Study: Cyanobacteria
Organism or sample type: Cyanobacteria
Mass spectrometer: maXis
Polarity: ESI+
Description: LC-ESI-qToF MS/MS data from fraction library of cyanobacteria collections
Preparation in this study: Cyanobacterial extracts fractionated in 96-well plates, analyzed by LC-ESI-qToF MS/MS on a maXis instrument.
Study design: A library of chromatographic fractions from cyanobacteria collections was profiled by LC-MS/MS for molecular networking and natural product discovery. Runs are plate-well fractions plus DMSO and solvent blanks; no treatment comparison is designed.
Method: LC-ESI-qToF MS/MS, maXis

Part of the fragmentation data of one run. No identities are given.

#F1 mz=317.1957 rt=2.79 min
vs (> 50 %)	317.1931
m (5–20 %)	315.1825 162.9719 240.9861
w (≤ 5 %)	219.0932 115.0543 165.0722 257.9796 252.8805 271.1187 217.1637 90.0060 132.0849 208.9597 101.0001 132.9670 279.1707 156.0791

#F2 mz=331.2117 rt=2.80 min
vs (> 50 %)	331.2079
m (5–20 %)	329.1529 304.1554 209.1122 162.9743 219.0965 221.0970 159.1024 146.0483 329.1157 145.0206 270.0284 301.0393 119.0595 202.0636 237.1096 136.1670 251.0733

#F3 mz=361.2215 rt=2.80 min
vs (> 50 %)	361.2201
m (5–20 %)	331.9925 237.1494 359.1733 281.1429 161.1197 167.0008 87.0621 298.9262 123.0869 173.0109 285.0913 359.2442 305.1837 136.9183 265.1318 256.8810 237.2843

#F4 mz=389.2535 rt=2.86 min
vs (> 50 %)	389.2509
m (5–20 %)	173.0525 239.0778 381.6576 387.1938 317.1869 386.1675 157.1075 182.9080 276.0695 350.1486 267.0306 309.9197 317.1585 274.1449 347.1774 112.9926 147.1132

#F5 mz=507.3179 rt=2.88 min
vs (> 50 %)	505.2745 419.4413 349.0282 177.1080 271.0590 309.2506 454.1601 370.1236 249.1463 311.1190 353.1080 189.0994 197.1171 350.8899 415.0181 205.1217
s (20–50 %)	251.1358

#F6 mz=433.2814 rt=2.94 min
vs (> 50 %)	433.2750
m (5–20 %)	431.2631
w (≤ 5 %)	371.2341 405.0876 223.0898 115.0733 374.2246 418.2318 313.1763 314.1951 431.0436 355.1082 358.2093 430.2017 232.9229 273.1571 388.1747 109.1000

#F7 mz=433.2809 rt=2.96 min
vs (> 50 %)	431.2578
s (20–50 %)	216.0853 289.0973 413.2120 417.2109 312.2367 176.0661 254.1319 394.3559 206.1865 310.1335 163.0732 215.1159 226.9666 208.1259 371.2398 416.8898
m (5–20 %)	357.1742

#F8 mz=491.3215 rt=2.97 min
vs (> 50 %)	491.3155
s (20–50 %)	488.2948
m (5–20 %)	489.2937 451.2681 470.2927 145.0660 489.2202 179.9537 424.1917 299.1570 394.0555 275.1279 208.0685 433.2429 135.0774 287.1479 273.1440 117.0589

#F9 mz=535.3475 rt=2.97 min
vs (> 50 %)	535.3422
m (5–20 %)	463.2872 533.2823 329.1749 244.0986 508.4857 275.0520 377.1257 304.1016 448.2332 515.3893 335.1035 173.0970 193.0033 258.0111 313.1975 411.0341 383.1055

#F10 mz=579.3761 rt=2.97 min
vs (> 50 %)	263.1259 577.3691 561.2183 577.1873 142.0517 135.1144 215.1384 381.1640 419.7026 520.3308 577.3182 425.1966 223.0988 351.2184 504.2596 259.0865 495.8016 321.1231

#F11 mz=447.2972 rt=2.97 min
vs (> 50 %)	447.2922
m (5–20 %)	266.1338 427.0249 445.2468 146.1130 162.9766 205.1219 375.2285 123.0602 303.1491 226.0128 369.2437 376.2353 331.2127 406.2904 261.0219 300.9146 218.9268

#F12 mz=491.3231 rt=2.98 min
vs (> 50 %)	491.3191
m (5–20 %)	488.2975 489.2986 433.2981
w (≤ 5 %)	429.2716 413.2719 288.9282 110.0668 405.2362 273.1146 159.0872 358.9973 445.7928 155.0810 216.1469 362.1493 169.1035 277.1025
